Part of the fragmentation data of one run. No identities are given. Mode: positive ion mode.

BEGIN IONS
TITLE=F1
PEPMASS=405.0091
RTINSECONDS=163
96.9950 321
275.0222 642
293.0588 421
306.9803 999
349.2332 224
377.2426 184
387.3785 959
388.2739 202
396.1578 313
397.2641 226
END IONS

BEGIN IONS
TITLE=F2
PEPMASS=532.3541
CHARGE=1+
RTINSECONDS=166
319.1086 44
375.1715 999
431.2337 847
487.2965 321
532.3546 58
END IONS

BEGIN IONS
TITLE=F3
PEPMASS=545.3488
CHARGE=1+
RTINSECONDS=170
464.3714 264
481.7811 136
482.5408 168
500.4920 490
501.7410 171
509.3719 128
510.3179 139
527.4410 999
528.4565 191
537.1343 328
END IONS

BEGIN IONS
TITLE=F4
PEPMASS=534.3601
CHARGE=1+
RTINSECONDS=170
320.1152 32
375.1718 148
376.1747 734
377.1775 951
431.2355 49
432.2368 471
433.2400 999
488.3031 61
489.3024 444
534.3608 97
END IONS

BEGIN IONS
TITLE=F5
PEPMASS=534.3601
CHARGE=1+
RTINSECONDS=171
432.2960 101
433.3038 171
488.4198 317
489.3629 999
END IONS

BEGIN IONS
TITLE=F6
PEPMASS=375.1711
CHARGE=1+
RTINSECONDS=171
263.0463 999
319.1087 881
375.1716 219
END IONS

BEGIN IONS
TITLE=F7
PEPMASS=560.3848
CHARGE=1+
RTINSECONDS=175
479.3319 117
487.3531 67
497.3812 355
514.7254 74
515.3385 456
525.3158 54
542.3522 182
543.3607 999
551.2735 48
552.1167 102
END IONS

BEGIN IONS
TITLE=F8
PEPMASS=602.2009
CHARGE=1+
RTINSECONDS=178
135.9511 68
268.0121 999
408.3208 58
521.3807 78
539.4390 127
557.2307 88
567.4133 159
584.3903 105
585.3619 258
590.6537 72
END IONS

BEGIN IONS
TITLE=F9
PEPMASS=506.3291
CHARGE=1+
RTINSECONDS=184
133.0859 32
320.1113 47
321.1162 36
375.1734 109
376.1750 620
377.1778 999
387.1696 43
432.2363 297
433.2403 824
489.3033 314
END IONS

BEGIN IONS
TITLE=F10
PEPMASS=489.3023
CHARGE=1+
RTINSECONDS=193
319.1084 44
320.1127 126
321.1153 121
375.1704 96
376.1747 600
377.1776 999
432.2381 47
433.2402 173
END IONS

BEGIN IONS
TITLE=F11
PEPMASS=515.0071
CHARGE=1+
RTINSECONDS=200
104.9920 326
186.9953 999
268.9983 416
END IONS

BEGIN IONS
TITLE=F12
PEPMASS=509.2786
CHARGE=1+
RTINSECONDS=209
346.0735 236
365.0715 245
366.1743 197
410.2599 133
435.2890 174
447.0414 221
489.2835 223
491.0594 999
492.1019 350
501.1885 558
END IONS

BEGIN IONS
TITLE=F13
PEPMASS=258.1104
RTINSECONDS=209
98.9839 107
102.0496 47
104.1067 999
117.1070 60
128.9535 73
176.0648 50
178.9488 72
184.0748 69
209.2084 58
258.1101 438
END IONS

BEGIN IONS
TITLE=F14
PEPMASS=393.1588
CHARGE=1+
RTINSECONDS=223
150.9918 165
251.7873 185
263.0445 739
290.3090 176
337.0614 159
370.3429 200
375.3573 443
376.2453 437
384.3656 999
385.0238 352
END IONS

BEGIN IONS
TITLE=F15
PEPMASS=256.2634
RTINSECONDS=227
140.1848 148
141.1365 86
174.1734 122
183.1427 45
195.1409 182
196.1325 999
211.1992 58
224.0948 48
238.1992 339
239.1899 388
END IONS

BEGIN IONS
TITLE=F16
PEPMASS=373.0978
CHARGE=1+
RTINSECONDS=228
135.9364 209
137.0536 111
197.9296 111
214.0577 371
326.1943 329
327.2328 269
328.2522 829
355.2002 315
356.4425 723
357.1133 999
END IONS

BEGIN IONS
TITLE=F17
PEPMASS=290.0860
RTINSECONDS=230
159.0201 999
174.1186 143
227.1420 268
230.0777 275
231.1993 105
245.1201 128
255.2358 131
258.2253 137
272.1139 806
273.1731 890
END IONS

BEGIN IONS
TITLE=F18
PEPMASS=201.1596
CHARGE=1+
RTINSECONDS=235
74.0141 999
100.0315 58
102.0329 171
138.0740 813
156.1196 539
168.1560 272
171.0816 162
173.1411 129
183.1208 215
184.1780 211
END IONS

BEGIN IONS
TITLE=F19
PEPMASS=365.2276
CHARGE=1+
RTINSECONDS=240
169.0079 128
185.0891 113
210.1091 95
232.1938 186
277.1513 218
278.2732 94
303.2362 136
307.2355 153
347.2470 619
365.2236 999
END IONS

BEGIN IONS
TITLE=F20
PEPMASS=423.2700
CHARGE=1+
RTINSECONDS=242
323.2299 146
325.1946 95
338.1432 107
347.4091 94
380.1328 88
385.2526 90
405.2508 999
406.1515 243
414.7135 243
415.7411 103
END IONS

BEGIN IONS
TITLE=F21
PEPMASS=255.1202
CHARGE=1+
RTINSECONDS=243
109.1014 41
123.0414 338
138.0640 61
140.1437 74
181.0833 999
195.1377 275
197.0767 45
197.1147 58
223.1530 44
255.1197 874
END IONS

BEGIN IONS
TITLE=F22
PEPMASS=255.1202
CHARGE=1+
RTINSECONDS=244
122.9519 618
136.9800 423
139.9840 185
180.9928 995
195.0344 999
197.1015 95
199.0774 105
219.1197 136
237.1346 653
238.1514 109
END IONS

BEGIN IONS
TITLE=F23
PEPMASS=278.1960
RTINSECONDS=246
129.0600 170
181.1715 301
192.1983 171
215.1541 999
233.0936 115
236.1484 192
242.1544 99
260.1831 607
261.2057 376
278.1980 217
END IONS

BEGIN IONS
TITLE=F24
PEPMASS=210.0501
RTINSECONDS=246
116.8394 12
144.0281 12
146.0182 25
193.1223 103
210.0500 999
END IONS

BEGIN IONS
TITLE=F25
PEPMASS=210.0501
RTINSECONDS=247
147.0946 31
149.9143 34
168.1976 112
175.1547 85
182.1669 158
192.2434 235
193.1039 999
END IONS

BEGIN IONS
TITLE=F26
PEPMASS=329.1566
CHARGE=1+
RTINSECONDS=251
122.9972 172
136.9884 194
181.0289 192
183.0768 264
195.0573 245
197.0318 507
251.0457 135
252.9867 262
255.1254 999
269.1970 202
END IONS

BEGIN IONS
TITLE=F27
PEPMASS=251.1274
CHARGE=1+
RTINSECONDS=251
123.0800 47
149.0594 403
193.0835 90
205.1219 699
233.1169 999
241.9885 62
251.1252 596
END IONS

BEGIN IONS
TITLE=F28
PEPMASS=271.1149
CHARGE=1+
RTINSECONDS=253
113.0646 191
123.0490 201
137.0030 226
139.0202 328
181.0215 159
183.1154 193
197.0680 999
225.0646 394
235.2574 105
253.1367 360
END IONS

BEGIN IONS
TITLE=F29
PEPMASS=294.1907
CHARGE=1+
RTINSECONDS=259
123.0734 102
170.1848 107
210.1971 87
231.1503 123
236.0995 458
237.1337 126
259.3099 127
267.2298 105
276.3158 707
277.2290 999
END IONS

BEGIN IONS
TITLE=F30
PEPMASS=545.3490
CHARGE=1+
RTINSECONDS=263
357.3734 477
413.4265 309
460.1120 458
468.8488 398
485.4209 365
503.4315 556
517.3152 308
527.4816 598
528.1793 862
545.3517 999
END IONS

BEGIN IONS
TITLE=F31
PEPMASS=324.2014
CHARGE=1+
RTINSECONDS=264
140.0021 151
193.1874 436
225.2863 179
247.2986 205
251.1737 251
264.2614 245
265.1643 283
278.3493 174
289.3392 367
307.1700 999
END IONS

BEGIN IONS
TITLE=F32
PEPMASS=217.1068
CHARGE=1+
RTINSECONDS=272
111.0628 94
128.9194 85
155.0097 696
157.1159 55
159.0939 45
161.1042 68
173.0483 723
199.0683 999
200.1505 148
END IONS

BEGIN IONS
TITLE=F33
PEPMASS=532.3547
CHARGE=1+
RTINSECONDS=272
319.1087 118
375.1715 999
431.2337 263
487.2989 33
END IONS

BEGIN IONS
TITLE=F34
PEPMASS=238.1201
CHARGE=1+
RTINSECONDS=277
156.1041 999
180.0920 387
220.1855 116
221.1094 120
END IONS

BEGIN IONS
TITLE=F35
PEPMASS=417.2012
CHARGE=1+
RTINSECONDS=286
153.0818 219
195.0482 215
255.1028 201
313.3409 235
329.2878 275
335.0935 359
371.2488 184
372.2629 227
399.2606 999
400.4161 920
END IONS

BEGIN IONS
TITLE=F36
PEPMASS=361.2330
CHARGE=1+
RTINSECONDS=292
145.0956 236
162.9844 165
179.1736 162
245.1970 369
255.1744 154
300.1513 199
300.9692 535
319.2047 261
343.2040 999
344.1979 336
END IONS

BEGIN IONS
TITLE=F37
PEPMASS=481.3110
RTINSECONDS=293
157.0287 128
369.2357 335
387.1248 521
405.2868 999
421.2990 193
423.3274 458
436.5179 106
437.2503 125
463.1330 460
472.3155 99
END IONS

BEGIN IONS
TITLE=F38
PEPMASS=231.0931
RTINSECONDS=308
161.0782 194
163.0533 118
171.1784 149
173.1388 259
175.0817 593
189.1938 138
201.1897 150
203.1665 324
213.1079 917
214.1841 999
END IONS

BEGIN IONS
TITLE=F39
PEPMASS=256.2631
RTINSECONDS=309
140.0311 58
172.1017 75
197.2516 56
210.1837 63
211.0790 46
221.1131 69
229.1635 66
238.2589 489
239.1342 999
240.2234 185
END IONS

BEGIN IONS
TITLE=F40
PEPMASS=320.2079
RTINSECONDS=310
99.0585 162
125.0153 82
139.0622 107
223.1240 93
234.9961 96
263.0843 85
263.9812 220
285.1592 161
302.1529 340
303.1939 999
END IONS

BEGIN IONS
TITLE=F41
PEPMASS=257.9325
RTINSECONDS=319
200.1899 40
223.0354 60
240.1753 138
241.0976 999
END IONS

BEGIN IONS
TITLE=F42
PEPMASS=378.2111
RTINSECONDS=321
204.2196 85
292.2100 738
316.3481 83
319.0840 90
322.2478 100
332.8847 126
343.1770 85
348.4113 74
360.3062 999
361.4365 157
END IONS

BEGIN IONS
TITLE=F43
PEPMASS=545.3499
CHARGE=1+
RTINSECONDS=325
173.0568 257
295.3431 283
413.3623 553
437.3300 274
471.3809 250
485.3176 880
501.3498 246
502.1503 637
527.3310 536
528.1863 999
END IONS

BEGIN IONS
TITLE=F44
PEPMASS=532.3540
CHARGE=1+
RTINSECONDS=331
319.1070 39
375.1715 999
431.2334 880
487.2968 279
532.3555 53
END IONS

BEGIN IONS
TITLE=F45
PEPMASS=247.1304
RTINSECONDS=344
124.1171 219
149.0838 216
187.1073 188
189.0940 232
191.0269 218
201.1512 215
205.0933 241
219.1749 377
229.1795 999
230.1009 204
END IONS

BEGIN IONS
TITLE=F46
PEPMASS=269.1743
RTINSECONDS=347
137.0260 52
167.1110 50
169.1516 43
195.0478 76
209.1997 95
223.2338 152
233.2057 87
251.1726 999
252.2417 54
254.2305 93
END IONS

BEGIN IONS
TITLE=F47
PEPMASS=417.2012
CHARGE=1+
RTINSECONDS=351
170.9365 284
314.9879 314
332.2960 344
357.2492 552
359.4388 475
372.3439 386
381.2509 999
382.2159 474
399.3413 982
400.2952 718
END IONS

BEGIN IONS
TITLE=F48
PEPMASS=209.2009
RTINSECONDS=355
122.9808 420
135.0732 114
149.0787 464
163.2091 62
165.1097 52
167.1738 59
168.0488 40
173.1459 53
181.1268 57
191.0556 999
END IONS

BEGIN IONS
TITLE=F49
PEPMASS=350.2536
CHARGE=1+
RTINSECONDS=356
223.0037 179
224.1996 145
229.2064 189
287.2929 239
305.0924 225
315.2448 192
318.0283 184
329.3569 184
332.2817 999
333.2340 511
END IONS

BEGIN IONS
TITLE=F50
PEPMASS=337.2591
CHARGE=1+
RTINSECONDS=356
117.9902 67
128.9542 72
279.1588 93
292.2018 300
305.8062 61
320.1942 93
337.2556 999
END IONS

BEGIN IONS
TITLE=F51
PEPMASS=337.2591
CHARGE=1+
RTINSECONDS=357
139.0351 77
192.9934 99
253.0864 250
277.0703 204
279.1952 248
291.2195 161
292.1616 287
309.1971 140
319.1770 999
320.2974 701
END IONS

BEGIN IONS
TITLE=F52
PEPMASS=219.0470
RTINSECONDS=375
135.0486 137
140.9670 280
145.0713 84
149.0891 168
161.0441 88
173.0798 247
175.1092 113
191.0990 153
201.0507 999
202.2245 71
END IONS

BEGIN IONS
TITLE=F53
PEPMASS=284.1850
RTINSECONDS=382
143.9091 471
160.9760 926
164.9201 946
222.9683 537
240.1771 999
254.9629 492
END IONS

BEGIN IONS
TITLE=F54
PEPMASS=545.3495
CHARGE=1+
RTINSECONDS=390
339.3879 308
353.3664 256
463.3388 286
471.3735 534
485.4265 551
487.0096 615
501.5468 285
527.5940 999
528.5803 485
536.9656 253
END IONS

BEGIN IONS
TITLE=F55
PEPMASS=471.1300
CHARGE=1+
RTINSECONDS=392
385.1610 905
386.9658 267
397.1672 189
411.1938 323
413.3938 162
425.3767 204
435.3889 251
453.2680 999
454.1368 370
462.3504 152
END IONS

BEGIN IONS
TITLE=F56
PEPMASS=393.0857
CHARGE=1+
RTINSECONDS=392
128.9532 69
207.9735 35
292.2021 207
293.2047 745
297.9317 34
331.9903 32
337.0233 979
348.2274 999
393.0860 958
END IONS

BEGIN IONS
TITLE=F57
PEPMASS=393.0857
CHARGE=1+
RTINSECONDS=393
281.1695 39
292.1096 243
293.2704 999
333.2210 32
335.1355 36
337.0564 362
348.1987 774
375.3229 166
END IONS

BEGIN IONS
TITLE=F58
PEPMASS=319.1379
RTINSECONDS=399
127.0536 53
128.9533 115
155.0599 51
191.0154 80
263.0463 999
END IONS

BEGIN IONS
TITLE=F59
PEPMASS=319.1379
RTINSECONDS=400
151.1410 103
191.0476 80
203.1431 39
263.0426 999
264.1108 96
273.0204 200
275.1488 38
277.1421 44
301.1914 286
302.1700 97
END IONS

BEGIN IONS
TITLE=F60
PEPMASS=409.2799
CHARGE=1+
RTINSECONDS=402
128.8828 113
333.2790 146
335.3506 105
347.3936 144
348.1581 105
349.2429 219
364.2703 363
382.4185 133
391.3283 999
392.2797 596
END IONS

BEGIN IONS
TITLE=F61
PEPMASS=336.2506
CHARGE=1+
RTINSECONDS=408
90.9311 49
175.1845 61
179.9269 69
230.1671 72
252.1917 105
279.1804 59
281.1467 113
294.1310 106
300.3495 61
318.2775 999
END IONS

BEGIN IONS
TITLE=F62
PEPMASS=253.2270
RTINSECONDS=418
111.1290 52
175.0617 61
193.0293 77
195.1289 58
197.1254 62
211.1134 61
217.1617 133
225.2514 59
235.1774 765
253.2298 999
END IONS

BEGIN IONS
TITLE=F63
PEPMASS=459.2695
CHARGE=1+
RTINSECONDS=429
373.1751 239
375.1014 126
377.3233 264
397.1384 164
399.2603 167
401.0638 354
403.2309 773
414.7588 258
441.2271 999
442.2850 540
END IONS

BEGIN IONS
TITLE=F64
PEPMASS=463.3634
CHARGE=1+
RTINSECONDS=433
376.3131 999
387.0344 34
403.2457 43
405.3506 45
445.3606 117
446.2289 118
END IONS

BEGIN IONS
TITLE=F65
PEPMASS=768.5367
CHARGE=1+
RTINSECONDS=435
465.2340 978
527.4932 425
531.4968 436
670.6721 461
709.3875 999
725.0441 652
731.9821 542
736.1160 623
749.9358 445
751.0696 574
END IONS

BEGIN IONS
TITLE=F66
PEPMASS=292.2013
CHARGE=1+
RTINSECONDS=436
170.1086 75
177.0926 72
209.1642 656
210.1289 181
219.2502 51
236.1581 43
239.2839 67
248.0743 43
274.2228 531
275.1973 999
END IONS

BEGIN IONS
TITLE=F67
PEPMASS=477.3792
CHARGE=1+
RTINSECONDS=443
102.0668 999
376.3167 550
377.3135 203
378.2996 319
417.3559 39
418.1220 33
433.4443 38
459.3140 75
460.4215 101
END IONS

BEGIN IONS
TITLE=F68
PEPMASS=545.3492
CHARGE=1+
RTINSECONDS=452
170.2171 481
295.2004 331
376.3475 730
459.9033 283
482.1758 376
485.5337 382
487.3511 631
501.8455 771
510.3391 563
527.2844 999
END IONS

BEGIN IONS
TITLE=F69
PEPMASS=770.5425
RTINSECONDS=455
284.8557 66
394.3565 90
465.3055 112
673.0858 69
685.0960 63
726.1967 69
749.2637 93
752.7596 62
753.4078 88
770.5381 999
END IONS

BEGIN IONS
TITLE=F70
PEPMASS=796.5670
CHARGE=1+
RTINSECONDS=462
398.3742 660
687.4050 362
711.7566 377
734.5354 999
736.1820 442
744.5475 905
752.3930 466
753.3990 412
767.2208 630
778.5798 432
END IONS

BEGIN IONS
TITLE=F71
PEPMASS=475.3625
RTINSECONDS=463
100.1117 506
376.2589 999
475.3621 154
END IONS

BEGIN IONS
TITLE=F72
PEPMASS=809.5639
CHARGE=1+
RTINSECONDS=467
543.4697 509
603.5902 449
712.7141 999
722.5643 511
723.5307 528
748.7084 467
750.9070 476
791.5879 728
792.6460 640
800.3156 883
END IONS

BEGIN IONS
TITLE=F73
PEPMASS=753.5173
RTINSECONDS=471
376.2646 616
377.2692 999
378.2553 526
END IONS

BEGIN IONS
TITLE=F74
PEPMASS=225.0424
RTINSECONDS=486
100.0660 230
155.1593 74
165.1772 70
167.1171 175
179.2041 124
183.1364 92
189.1455 74
207.1859 902
209.1001 999
211.1263 195
END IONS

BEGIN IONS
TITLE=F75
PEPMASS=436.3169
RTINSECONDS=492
128.9529 123
156.1588 83
174.1433 64
240.9460 64
284.7188 65
353.0483 89
376.2567 105
377.2616 999
378.2669 216
436.3148 535
END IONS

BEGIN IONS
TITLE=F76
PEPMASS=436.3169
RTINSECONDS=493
324.9236 79
351.0380 94
370.3786 61
376.1940 301
377.2904 999
378.3727 176
391.4230 133
418.2697 250
419.1815 172
428.1053 83
END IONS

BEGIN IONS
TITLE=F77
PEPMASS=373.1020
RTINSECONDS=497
173.0198 89
253.1748 74
255.0737 82
275.2593 75
288.9616 90
313.0133 73
331.0194 93
355.1139 372
356.1602 360
357.0822 999
END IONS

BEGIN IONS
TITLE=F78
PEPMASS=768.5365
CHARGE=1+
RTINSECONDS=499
339.1641 536
463.3658 609
485.3095 555
505.4208 231
629.6077 413
670.6120 999
708.4741 271
710.2109 512
733.4602 251
750.8322 847
END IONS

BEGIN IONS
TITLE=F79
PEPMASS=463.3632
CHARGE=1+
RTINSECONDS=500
128.9540 62
154.1776 68
157.8746 67
245.1564 62
306.0606 54
376.2591 999
410.3093 59
430.8909 57
END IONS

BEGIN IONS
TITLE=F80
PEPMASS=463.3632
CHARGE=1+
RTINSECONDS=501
319.1972 33
376.3241 999
403.3663 51
405.1060 39
407.2831 179
445.2187 128
446.2632 329
451.7626 31
END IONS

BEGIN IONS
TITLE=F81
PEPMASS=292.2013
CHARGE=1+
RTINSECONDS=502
125.0703 13
126.0547 32
128.9534 28
209.1283 287
210.1124 100
218.1286 66
219.1124 62
274.1956 28
275.1974 46
292.2037 999
END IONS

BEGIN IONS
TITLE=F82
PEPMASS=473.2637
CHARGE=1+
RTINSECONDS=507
225.1005 194
338.0070 189
374.3630 425
388.1871 534
410.3186 187
411.0987 290
415.1649 235
417.2370 569
455.3202 709
456.3439 999
END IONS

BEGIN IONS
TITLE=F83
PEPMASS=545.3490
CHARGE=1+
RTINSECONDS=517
459.1209 252
461.1286 232
482.4711 260
485.3405 941
498.8089 242
501.2668 398
518.2603 242
527.5403 999
528.4765 617
537.3090 409
END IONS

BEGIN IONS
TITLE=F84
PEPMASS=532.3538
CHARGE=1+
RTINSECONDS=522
319.1094 35
375.1716 999
431.2337 819
487.2964 314
532.3543 46
END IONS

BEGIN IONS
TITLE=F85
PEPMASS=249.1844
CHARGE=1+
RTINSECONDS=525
109.0176 117
127.0502 93
134.9487 385
149.0144 182
175.0560 507
176.0427 57
177.1566 63
189.1769 73
193.0657 244
231.1061 999
END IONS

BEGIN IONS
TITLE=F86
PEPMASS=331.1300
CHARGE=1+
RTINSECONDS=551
83.0753 70
174.9402 606
227.1031 88
231.0555 414
253.0504 110
255.0556 61
271.3233 86
275.0371 999
313.1999 247
314.1076 54
END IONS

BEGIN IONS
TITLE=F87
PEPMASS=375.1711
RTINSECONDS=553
263.0463 248
319.1086 999
375.1714 968
END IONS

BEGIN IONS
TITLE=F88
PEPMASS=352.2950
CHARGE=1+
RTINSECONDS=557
194.2432 366
237.1599 130
238.2440 151
255.0728 189
269.2672 124
289.2499 162
307.3079 224
320.1255 191
334.3358 999
335.1665 494
END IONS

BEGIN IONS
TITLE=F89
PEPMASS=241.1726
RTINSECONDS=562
100.0616 999
171.1078 73
177.0854 113
181.0933 73
195.2329 66
199.1549 98
205.1152 211
213.1349 51
223.1853 717
224.1952 52
END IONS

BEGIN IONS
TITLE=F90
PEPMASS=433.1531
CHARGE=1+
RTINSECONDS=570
215.1049 114
223.0431 84
244.9825 136
279.1108 310
321.1113 432
322.9856 53
335.2143 110
377.1288 999
378.1456 74
388.2351 213
END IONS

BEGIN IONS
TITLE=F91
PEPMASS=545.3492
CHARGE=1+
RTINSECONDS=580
447.3730 315
458.7815 294
460.2687 559
485.4251 534
498.2751 312
501.3240 267
502.1541 296
511.3530 396
527.2708 999
528.3175 470
END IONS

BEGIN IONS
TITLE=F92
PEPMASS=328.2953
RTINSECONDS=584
105.0078 145
149.0123 183
205.0934 273
249.9662 166
250.9167 332
252.9341 999
283.3230 205
292.2210 158
310.2801 573
311.2513 576
END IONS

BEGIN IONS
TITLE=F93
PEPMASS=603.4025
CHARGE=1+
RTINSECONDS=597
409.2338 32
543.5221 38
545.4028 999
559.5945 30
587.4674 200
END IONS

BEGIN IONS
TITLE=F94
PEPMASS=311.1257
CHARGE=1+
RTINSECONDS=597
128.9534 109
142.9383 999
202.9200 45
253.8896 65
311.1257 974
END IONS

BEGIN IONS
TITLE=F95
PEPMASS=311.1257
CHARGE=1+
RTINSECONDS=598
142.8955 93
150.9826 73
189.1380 50
211.1512 86
225.9478 56
232.9943 82
251.1404 148
283.2132 93
293.2032 999
294.2354 176
END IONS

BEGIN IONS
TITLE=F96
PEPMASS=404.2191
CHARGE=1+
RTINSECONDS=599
219.1525 213
307.0542 191
320.0588 494
332.2869 171
340.9468 320
344.1965 341
359.2796 326
376.4514 271
386.2221 999
387.2260 623
END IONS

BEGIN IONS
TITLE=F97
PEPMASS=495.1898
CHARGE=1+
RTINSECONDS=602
369.2235 219
439.1524 999
440.2735 58
477.4047 43
END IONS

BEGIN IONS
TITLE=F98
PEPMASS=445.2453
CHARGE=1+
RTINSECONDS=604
361.0991 37
385.1794 36
387.1108 31
400.4060 33
427.2698 134
428.3114 171
429.1152 999
436.8853 40
END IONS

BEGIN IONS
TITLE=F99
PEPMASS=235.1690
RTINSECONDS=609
163.1988 147
164.1681 124
175.1620 112
179.1246 156
182.1281 180
193.1443 124
198.1470 319
199.2184 376
217.2206 999
235.1711 653
END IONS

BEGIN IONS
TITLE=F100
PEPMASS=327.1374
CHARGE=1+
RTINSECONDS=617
98.9837 273
105.0331 513
153.0698 169
171.0440 201
177.0538 143
205.0855 999
233.0356 176
249.0905 394
309.1477 670
327.1360 155
END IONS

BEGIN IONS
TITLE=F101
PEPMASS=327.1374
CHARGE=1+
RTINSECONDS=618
104.9529 226
175.0097 82
205.0672 957
223.0583 91
249.2656 81
251.0003 428
253.2310 45
267.0784 50
309.1681 999
310.1782 62
END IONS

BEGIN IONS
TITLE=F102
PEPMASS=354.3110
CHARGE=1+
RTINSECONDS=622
103.0617 999
175.0136 491
266.2199 42
266.9612 222
269.0234 46
283.0873 49
296.1436 45
318.1953 53
336.3411 188
337.2928 214
END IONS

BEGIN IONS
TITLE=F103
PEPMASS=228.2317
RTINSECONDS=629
88.0577 175
155.0826 672
168.1635 217
169.0888 126
169.9662 117
182.0710 229
186.2368 296
192.1899 112
210.2141 999
211.1846 804
END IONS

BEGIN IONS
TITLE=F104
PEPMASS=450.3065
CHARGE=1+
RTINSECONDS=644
318.3311 178
387.1244 181
392.2299 999
393.0568 184
394.3265 146
395.2656 162
406.2227 159
408.2807 182
432.4294 290
433.3034 263
END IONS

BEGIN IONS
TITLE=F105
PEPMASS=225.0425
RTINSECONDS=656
105.0332 727
123.1170 90
147.0458 84
166.9571 608
182.1536 80
184.8890 309
207.1736 237
209.0287 999
209.2506 74
211.0071 100
END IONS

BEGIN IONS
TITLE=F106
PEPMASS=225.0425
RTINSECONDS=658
97.0923 79
105.0700 82
109.1314 79
151.0414 85
165.1508 57
179.0487 215
189.1365 109
207.1454 999
208.9608 491
211.0550 76
END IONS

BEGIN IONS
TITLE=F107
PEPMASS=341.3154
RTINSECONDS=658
105.0331 259
128.9532 806
149.0596 351
155.8306 103
177.0906 372
191.1064 535
205.8666 101
219.1015 999
234.9191 198
339.2089 260
END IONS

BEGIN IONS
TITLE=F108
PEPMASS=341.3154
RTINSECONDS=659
104.9720 100
149.0362 108
219.0441 999
247.1483 107
278.2470 731
281.1780 126
283.1548 73
293.2558 184
323.2491 582
324.3120 209
END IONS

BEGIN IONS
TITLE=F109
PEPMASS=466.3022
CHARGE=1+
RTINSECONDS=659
235.1187 152
236.1264 79
253.1290 33
291.1938 999
319.1762 242
320.1835 99
337.1864 600
375.2509 491
END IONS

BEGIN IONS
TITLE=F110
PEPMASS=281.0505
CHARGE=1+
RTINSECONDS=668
123.0260 48
151.0276 59
221.1867 67
225.1986 51
237.1769 48
245.2228 238
246.2628 304
263.2184 732
264.2639 762
281.0536 999
END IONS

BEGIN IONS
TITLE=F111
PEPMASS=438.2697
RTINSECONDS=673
303.0894 67
318.3260 714
337.1948 65
378.3249 68
380.2841 105
392.4142 136
393.3787 999
397.3211 55
420.4122 229
421.5013 165
END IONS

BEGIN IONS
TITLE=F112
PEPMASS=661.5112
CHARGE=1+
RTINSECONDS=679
474.4031 126
522.4378 999
549.4860 62
587.4570 46
643.5335 665
END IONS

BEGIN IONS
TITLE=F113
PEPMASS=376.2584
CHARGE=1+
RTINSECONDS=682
289.3309 85
292.1962 72
293.2719 138
294.2655 64
317.3006 51
318.3684 999
320.1815 85
330.3940 43
358.2357 176
359.3355 198
END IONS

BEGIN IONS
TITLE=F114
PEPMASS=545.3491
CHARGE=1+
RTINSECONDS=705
220.9926 192
250.0101 242
460.5312 241
461.3483 388
484.9533 253
485.6732 227
487.3168 172
501.3535 575
527.1616 392
528.4205 999
END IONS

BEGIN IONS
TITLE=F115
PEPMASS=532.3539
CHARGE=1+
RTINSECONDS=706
319.1086 134
375.1712 999
431.2333 250
487.2948 37
END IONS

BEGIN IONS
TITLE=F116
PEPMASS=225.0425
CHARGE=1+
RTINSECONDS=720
105.0766 202
123.1013 296
125.0568 164
141.0544 202
151.1791 138
179.2245 310
190.2128 154
207.2411 999
208.1464 340
209.0264 876
END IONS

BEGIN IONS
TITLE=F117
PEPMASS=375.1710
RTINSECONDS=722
263.0462 301
319.1086 999
375.1714 803
END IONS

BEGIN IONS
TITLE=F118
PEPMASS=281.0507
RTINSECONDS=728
142.1669 31
149.1922 30
151.1391 33
156.1498 47
165.1801 41
184.1848 42
245.2122 392
246.2154 432
263.2451 942
264.2388 999
END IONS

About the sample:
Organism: Homo sapiens
MS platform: LTQ Orbitrap Velos
Run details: method: lipidomics, positive mode; time: 3 hours; treatment: MERS-CoV delta35 mutant infection; material: Calu-3 2B4 cells
Data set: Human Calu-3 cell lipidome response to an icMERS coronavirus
